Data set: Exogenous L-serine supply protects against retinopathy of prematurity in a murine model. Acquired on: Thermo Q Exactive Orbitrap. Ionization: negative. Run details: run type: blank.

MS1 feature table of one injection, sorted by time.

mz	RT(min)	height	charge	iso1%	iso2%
334.9374	7.47	1.2e4	-	-	-
327.1899	7.47	1.0e4	-	-	-
312.8979	7.47	8.7e3	-	-	-
76.9810	7.47	7.9e3	-	-	-
311.2945	7.47	7.9e3	-	-	-
309.1520	7.47	7.2e3	-	-	-
462.3084	7.47	7.2e3	-	-	-
297.2424	7.47	6.5e3	-	-	-
276.0993	7.47	6.4e3	-	-	-
341.2054	7.49	6.5e3	-	-	-
154.9108	7.49	5.5e3	-	-	-
78.3848	7.51	1.1e4	-	-	-
353.2143	7.51	6.5e3	-	-	-
314.8725	7.51	6.3e3	-	-	-
157.3130	7.51	6.1e3	-	-	-
314.1669	7.51	6.1e3	-	-	-
201.1118	7.53	1.4e4	-	-	-
114.9004	7.53	7.0e3	-	-	-
358.8793	7.56	8.3e3	-	-	-
354.8649	7.56	5.6e3	-	-	-
250.9052	7.56	5.3e3	-	-	-
135.0662	7.58	2.6e4	-	-	-
107.0152	7.58	1.8e4	-	-	-
93.0275	7.58	7.0e3	-	-	-
203.0674	7.58	6.4e3	-	-	-
210.9303	7.58	6.1e3	-	-	-
126.0547	7.58	5.2e3	-	-	-
202.1084	7.58	5.0e3	-	-	-
99.0551	7.60	7.6e3	-	-	-
115.0499	7.60	7.0e3	-	-	-
112.9842	7.60	6.6e3	-	-	-
107.0146	7.62	1.7e4	-	-	-
170.9954	7.62	1.3e4	-	-	-
150.0158	7.62	1.1e4	-	-	-
183.0298	7.62	8.0e3	-	-	-
267.2319	7.62	7.6e3	-	-	-
277.1434	7.62	7.4e3	-	-	-
301.9995	7.65	2.1e4	-	-	-
198.9791	7.65	1.2e4	-	-	-
134.0455	7.65	1.2e4	-	-	-
186.0407	7.65	6.4e3	-	-	-
185.0693	7.65	6.0e3	-	-	-
129.0444	7.67	7.3e3	-	-	-
96.0191	7.67	5.1e3	-	-	-
121.0281	7.69	1.6e4	-	-	-
154.9891	7.69	7.0e3	-	-	-
135.9696	7.69	5.6e3	-	-	-
178.0801	7.74	6.4e3	-	-	-
244.9046	7.74	5.9e3	-	-	-
88.4888	7.74	5.7e3	-	-	-
84.7038	7.76	8.4e3	-	-	-
129.0907	7.76	7.1e3	-	-	-
286.9109	7.76	5.7e3	-	-	-
78.9177	7.78	2.5e4	-	-	-
169.8482	7.78	2.5e4	-	-	-
80.9156	7.78	2.0e4	-	-	-
167.8501	7.78	1.8e4	-	-	-
178.8140	7.78	1.4e4	-	-	-
171.8463	7.78	7.1e3	-	-	-
296.1255	7.78	5.8e3	-	-	-
76.9567	7.78	5.6e3	-	-	-
249.7809	7.78	5.1e3	-	-	-
188.0929	7.80	1.1e4	-	-	-
277.1435	7.80	7.8e3	-	-	-
176.8159	7.80	7.8e3	-	-	-
101.0051	7.80	6.5e3	-	-	-
396.8640	7.80	5.4e3	-	-	-
86.0316	7.83	7.0e3	-	-	-
78.3835	7.83	6.6e3	-	-	-
276.9306	7.83	5.1e3	-	-	-
153.0291	7.83	5.1e3	-	-	-
121.0281	7.85	1.8e4	-	-	-
347.0424	7.85	8.2e3	-	-	-
94.9623	7.87	2.5e4	-	-	-
337.8972	7.87	6.1e3	-	-	-
135.0438	7.90	1.2e4	-	-	-
109.0030	7.90	5.5e3	-	-	-
221.0294	7.92	2.4e4	-	-	-
370.8676	7.92	1.3e4	-	-	-
313.1743	7.92	9.0e3	-	-	-
297.2427	7.92	8.2e3	-	-	-
78.3842	7.92	8.1e3	-	-	-
78.9578	7.92	7.0e3	-	-	-
321.1000	7.92	6.9e3	-	-	-
153.0655	7.92	6.7e3	-	-	-
154.9109	7.92	6.1e3	-	-	-
314.8725	7.92	5.8e3	-	-	-
295.1363	7.92	5.6e3	-	-	-
152.0009	7.92	5.3e3	-	-	-
179.0335	7.94	2.6e4	-	-	-
332.8830	7.94	9.3e3	-	-	-
220.1456	7.94	6.1e3	-	-	-
300.9031	7.94	5.6e3	-	-	-
274.8796	7.97	5.6e3	-	-	-
198.8637	8.01	2.0e4	-	-	-
130.0859	8.01	1.0e4	-	-	-
115.9383	8.01	6.5e3	-	-	-
197.9963	8.01	6.1e3	-	-	-
121.0198	8.01	5.8e3	-	-	-
136.8617	8.04	7.1e3	-	-	-
151.0247	8.04	7.0e3	-	-	-
254.2195	8.04	5.4e3	-	-	-
172.9153	8.06	1.1e4	-	-	-
137.9853	8.06	1.1e4	-	-	-
99.0551	8.06	6.4e3	-	-	-
164.0339	8.06	5.9e3	-	-	-
827.8688	8.06	5.3e3	-	-	-
117.0193	8.08	1.9e4	-	-	-
118.9920	8.08	8.6e3	-	-	-
222.0773	8.08	7.2e3	-	-	-
163.1114	8.08	6.9e3	-	-	-
99.9245	8.08	5.8e3	-	-	-
72.9919	8.08	5.1e3	-	-	-
75.0075	8.10	1.3e4	-	-	-
184.9929	8.10	6.2e3	-	-	-
212.0565	8.10	5.9e3	-	-	-
220.1776	8.10	5.8e3	-	-	-
69.9167	8.10	5.5e3	-	-	-
190.0609	8.10	5.3e3	-	-	-
137.0535	8.10	5.1e3	-	-	-
119.0430	8.13	5.6e3	-	-	-
119.0475	8.13	5.5e3	-	-	-
149.0706	8.13	5.4e3	-	-	-
203.0561	8.13	5.1e3	-	-	-
106.0600	8.15	2.3e4	-	-	-
94.9965	8.15	1.9e4	-	-	-
172.9988	8.15	8.5e3	-	-	-
227.0674	8.15	5.7e3	-	-	-
123.0379	8.15	5.1e3	-	-	-
342.9968	8.17	8.0e3	-	-	-
223.7971	8.17	5.3e3	-	-	-
199.0364	8.19	2.7e4	-	-	-
178.9823	8.19	2.7e4	-	-	-
294.7640	8.19	8.1e3	-	-	-
226.9493	8.19	7.0e3	-	-	-
78.9730	8.19	5.4e3	-	-	-
168.0037	8.19	5.4e3	-	-	-
132.8665	8.22	2.3e4	-	-	-
154.9807	8.22	6.8e3	-	-	-
354.8648	8.22	5.1e3	-	-	-
197.9925	8.24	1.8e4	-	-	-
227.0345	8.24	8.5e3	-	-	-
221.7993	8.24	5.9e3	-	-	-
462.3048	8.24	5.5e3	-	-	-
293.8901	8.26	1.8e4	-	-	-
187.1074	8.26	1.5e4	-	-	-
216.9206	8.26	1.2e4	-	-	-
207.0286	8.26	8.8e3	-	-	-
88.4889	8.26	6.8e3	-	-	-
134.8633	8.29	1.6e4	-	-	-
207.8286	8.29	1.4e4	-	-	-
198.9898	8.29	1.3e4	-	-	-
185.8669	8.29	7.9e3	-	-	-
341.2054	8.29	7.0e3	-	-	-
194.0082	8.31	9.8e3	-	-	-
114.9004	8.31	9.7e3	-	-	-
187.8652	8.31	7.2e3	-	-	-
191.0183	8.33	1.1e4	-	-	-
129.0179	8.35	1.8e4	-	-	-
186.1121	8.35	1.0e4	-	-	-
156.9502	8.35	8.3e3	-	-	-
141.0192	8.35	6.0e3	-	-	-
153.0292	8.35	5.1e3	-	-	-
117.0000	8.38	7.9e3	-	-	-
276.9305	8.38	5.4e3	-	-	-
69.9167	8.38	5.2e3	-	-	-
140.0009	8.40	6.8e3	-	-	-
265.1469	8.42	1.6e4	-	-	-
103.9977	8.42	5.3e3	-	-	-
128.9379	8.42	5.1e3	-	-	-
67.0289	8.42	5.1e3	-	-	-
101.0231	8.42	5.0e3	-	-	-
94.9629	8.44	2.3e4	-	-	-
118.9926	8.44	7.3e3	-	-	-
69.9166	8.44	6.5e3	-	-	-
157.9877	8.44	6.1e3	-	-	-
181.0717	8.44	5.3e3	-	-	-
290.9013	8.49	6.3e3	-	-	-
168.0037	8.49	6.2e3	-	-	-
136.9899	8.49	5.4e3	-	-	-
186.9320	8.51	2.6e4	-	-	-
134.0458	8.51	1.2e4	-	-	-
228.8701	8.51	1.1e4	-	-	-
396.8641	8.51	8.6e3	-	-	-
337.9050	8.51	7.1e3	-	-	-
78.9578	8.51	6.6e3	-	-	-
212.0565	8.51	6.2e3	-	-	-
134.0414	8.51	5.8e3	-	-	-
109.0030	8.51	5.3e3	-	-	-
563.1099	8.51	5.2e3	-	-	-
485.1328	8.53	2.6e4	-	-	-
71.0126	8.53	2.3e4	-	-	-
139.9367	8.53	2.3e4	-	-	-
513.1640	8.53	2.0e4	-	-	-
226.8718	8.53	1.9e4	-	-	-
313.8096	8.53	1.7e4	-	-	-
224.9292	8.53	1.1e4	-	-	-
84.9500	8.53	8.8e3	-	-	-
353.2144	8.53	8.2e3	-	-	-
244.9047	8.53	7.3e3	-	-	-
138.9395	8.53	7.1e3	-	-	-
88.4881	8.53	6.8e3	-	-	-
84.0442	8.53	6.5e3	-	-	-
162.9546	8.53	6.4e3	-	-	-
240.0991	8.53	6.3e3	-	-	-
196.9353	8.53	6.2e3	-	-	-
100.6802	8.53	5.3e3	-	-	-
226.8748	8.56	2.2e4	-	-	-
117.0193	8.56	2.1e4	-	-	-
111.9361	8.56	1.8e4	-	-	-
200.9105	8.56	1.5e4	-	-	-
315.8078	8.56	1.2e4	-	-	-
105.0180	8.56	7.0e3	-	-	-
192.0765	8.56	7.0e3	-	-	-
123.0186	8.56	6.9e3	-	-	-
132.0189	8.56	6.9e3	-	-	-
206.0670	8.56	6.8e3	-	-	-
272.8822	8.56	6.3e3	-	-	-
321.0998	8.56	6.0e3	-	-	-
246.0985	8.56	5.8e3	-	-	-
176.0645	8.56	5.5e3	-	-	-
574.8856	8.56	5.5e3	-	-	-
141.9362	8.58	7.7e3	-	-	-
207.8640	8.58	7.2e3	-	-	-
131.0600	8.58	6.8e3	-	-	-
244.0828	8.58	5.9e3	-	-	-
175.0418	8.58	5.7e3	-	-	-
143.0349	8.60	1.4e4	-	-	-
203.0562	8.60	7.8e3	-	-	-
218.0671	8.60	6.8e3	-	-	-
149.0706	8.60	6.5e3	-	-	-
168.0764	8.60	6.2e3	-	-	-
167.0197	8.62	1.3e4	-	-	-
130.0859	8.62	6.8e3	-	-	-
170.0710	8.62	5.8e3	-	-	-
203.8331	8.65	2.0e4	-	-	-
78.3849	8.65	7.6e3	-	-	-
119.0430	8.65	6.4e3	-	-	-
278.1148	8.65	5.9e3	-	-	-
341.2054	8.65	5.5e3	-	-	-
279.2319	8.67	8.8e3	-	-	-
129.0907	8.69	7.1e3	-	-	-
574.9055	8.69	5.3e3	-	-	-
225.7946	8.71	2.7e4	-	-	-
106.0204	8.71	2.0e4	-	-	-
107.0154	8.71	9.5e3	-	-	-
227.7923	8.71	9.5e3	-	-	-
137.0342	8.74	2.9e4	-	-	-
96.9684	8.74	1.7e4	-	-	-
93.0446	8.74	1.4e4	-	-	-
251.9801	8.74	5.9e3	-	-	-
270.8975	8.74	5.5e3	-	-	-
241.0293	8.76	1.6e4	-	-	-
364.8882	8.76	1.5e4	-	-	-
220.9697	8.76	1.5e4	-	-	-
188.0928	8.76	9.3e3	-	-	-
222.9667	8.76	8.0e3	-	-	-
289.9074	8.76	6.9e3	-	-	-
232.9124	8.76	6.7e3	-	-	-
328.9579	8.76	6.7e3	-	-	-
330.9177	8.76	6.5e3	-	-	-
312.9071	8.76	6.2e3	-	-	-
98.9656	8.76	5.5e3	-	-	-
115.0387	8.76	5.1e3	-	-	-
92.9268	8.78	2.8e4	-	-	-
252.9775	8.78	2.2e4	-	-	-
230.9154	8.78	1.7e4	-	-	-
94.9239	8.78	1.5e4	-	-	-
212.9271	8.78	1.3e4	-	-	-
107.0551	8.78	1.0e4	-	-	-
366.8850	8.78	8.9e3	-	-	-
152.9378	8.78	8.4e3	-	-	-
204.9335	8.78	8.1e3	-	-	-
151.0499	8.78	7.9e3	-	-	-
280.9367	8.78	6.8e3	-	-	-
130.9559	8.78	6.7e3	-	-	-
69.0082	8.78	6.3e3	-	-	-
215.1038	8.78	6.3e3	-	-	-
195.0663	8.78	6.1e3	-	-	-
176.0452	8.78	6.0e3	-	-	-
255.8209	8.78	5.8e3	-	-	-
221.8919	8.78	5.8e3	-	-	-
175.8247	8.78	5.6e3	-	-	-
168.0765	8.78	5.1e3	-	-	-
106.0599	8.81	2.5e4	-	-	-
138.8588	8.81	1.6e4	-	-	-
84.7041	8.81	7.5e3	-	-	-
110.0234	8.81	7.4e3	-	-	-
163.9068	8.81	7.3e3	-	-	-
185.0454	8.81	7.2e3	-	-	-
215.0315	8.81	6.9e3	-	-	-
274.8796	8.81	6.0e3	-	-	-
174.0407	8.81	5.7e3	-	-	-
287.9105	8.83	1.8e4	-	-	-
224.8023	8.83	1.8e4	-	-	-
319.0067	8.83	1.3e4	-	-	-
268.9005	8.83	1.1e4	-	-	-
226.8001	8.83	1.0e4	-	-	-
293.0275	8.83	9.2e3	-	-	-
193.0129	8.83	7.6e3	-	-	-
149.0455	8.85	3.0e4	-	-	-
216.8290	8.92	2.6e4	-	-	-
121.0281	8.92	2.2e4	-	-	-
218.8269	8.92	8.4e3	-	-	-
163.0234	8.94	8.2e3	-	-	-
172.9972	8.97	1.0e4	-	-	-
172.9152	9.01	1.3e4	-	-	-
147.0297	9.01	5.1e3	-	-	-
309.1520	9.06	6.7e3	-	-	-
154.9806	9.06	6.4e3	-	-	-
245.0421	9.06	6.2e3	-	-	-
321.1000	9.06	6.1e3	-	-	-
72.9919	9.06	5.2e3	-	-	-
370.8677	9.08	1.5e4	-	-	-
209.8266	9.08	5.7e3	-	-	-
227.0345	9.13	8.3e3	-	-	-
119.0394	9.13	7.8e3	-	-	-
76.9810	9.13	5.7e3	-	-	-
136.8619	9.15	1.9e4	-	-	-
216.9205	9.18	1.2e4	-	-	-
282.0834	9.18	7.4e3	-	-	-
486.1357	9.18	6.1e3	-	-	-
187.1074	9.20	1.5e4	-	-	-
106.0200	9.20	1.3e4	-	-	-
134.0458	9.20	1.1e4	-	-	-
118.9920	9.20	9.3e3	-	-	-
117.0191	9.20	7.5e3	-	-	-
293.1783	9.20	6.5e3	-	-	-
149.0455	9.22	1.9e4	-	-	-
187.0613	9.22	1.5e4	-	-	-
147.0297	9.22	7.2e3	-	-	-
136.9900	9.22	7.1e3	-	-	-
283.8003	9.22	6.3e3	-	-	-
178.0608	9.22	5.9e3	-	-	-
84.0272	9.22	5.6e3	-	-	-
121.0281	9.24	2.2e4	-	-	-
271.0562	9.24	1.1e4	-	-	-
112.9842	9.24	5.7e3	-	-	-
396.8642	9.24	5.3e3	-	-	-
176.9279	9.27	1.9e4	-	-	-
119.0349	9.27	5.2e3	-	-	-
109.0030	9.27	5.1e3	-	-	-
172.9155	9.29	1.5e4	-	-	-
78.3844	9.34	6.9e3	-	-	-
341.2053	9.34	6.3e3	-	-	-
87.0075	9.34	6.2e3	-	-	-
95.9748	9.36	1.9e4	-	-	-
119.0391	9.36	8.2e3	-	-	-
197.0207	9.36	6.8e3	-	-	-
116.8985	9.36	6.2e3	-	-	-
94.9622	9.38	2.5e4	-	-	-
183.0102	9.38	6.4e3	-	-	-
107.0549	9.38	5.8e3	-	-	-
235.9524	9.43	1.9e4	-	-	-
283.0301	9.43	8.6e3	-	-	-
342.9967	9.43	7.6e3	-	-	-
337.1833	9.43	6.4e3	-	-	-
118.9924	9.45	8.1e3	-	-	-
119.0396	9.45	6.9e3	-	-	-
154.9117	9.45	6.8e3	-	-	-
164.0340	9.45	6.7e3	-	-	-
154.9816	9.45	6.6e3	-	-	-
334.8790	9.45	5.4e3	-	-	-
189.0770	9.47	2.6e4	-	-	-
149.0456	9.47	2.2e4	-	-	-
134.0710	9.47	1.5e4	-	-	-
117.0192	9.47	1.1e4	-	-	-
195.9677	9.47	7.8e3	-	-	-
242.1036	9.47	7.5e3	-	-	-
223.0725	9.47	6.2e3	-	-	-
224.0929	9.47	5.3e3	-	-	-
117.0445	9.47	5.3e3	-	-	-
170.0459	9.47	5.2e3	-	-	-
180.9901	9.50	7.0e3	-	-	-
181.0128	9.52	1.3e4	-	-	-
106.0199	9.52	1.3e4	-	-	-
72.9918	9.52	7.5e3	-	-	-
88.4888	9.52	6.5e3	-	-	-
76.9567	9.52	6.1e3	-	-	-
198.9530	9.52	5.1e3	-	-	-
175.0612	9.57	3.1e4	-	-	-
161.0456	9.57	1.7e4	-	-	-
173.0820	9.57	1.7e4	-	-	-
187.0613	9.57	1.7e4	-	-	-
201.0770	9.57	1.6e4	-	-	-
106.0597	9.57	1.4e4	-	-	-
78.3844	9.57	6.4e3	-	-	-
115.0288	9.57	6.4e3	-	-	-
335.9011	9.57	6.1e3	-	-	-
226.0722	9.57	6.1e3	-	-	-
232.0828	9.57	5.4e3	-	-	-
179.0546	9.59	2.7e4	-	-	-
154.9806	9.59	7.3e3	-	-	-
228.9570	9.61	7.3e3	-	-	-
135.9696	9.61	5.3e3	-	-	-
221.8935	9.64	5.6e3	-	-	-
84.7014	9.68	6.8e3	-	-	-
94.9629	9.71	1.9e4	-	-	-
137.0230	9.71	1.0e4	-	-	-
175.0613	9.73	2.6e4	-	-	-
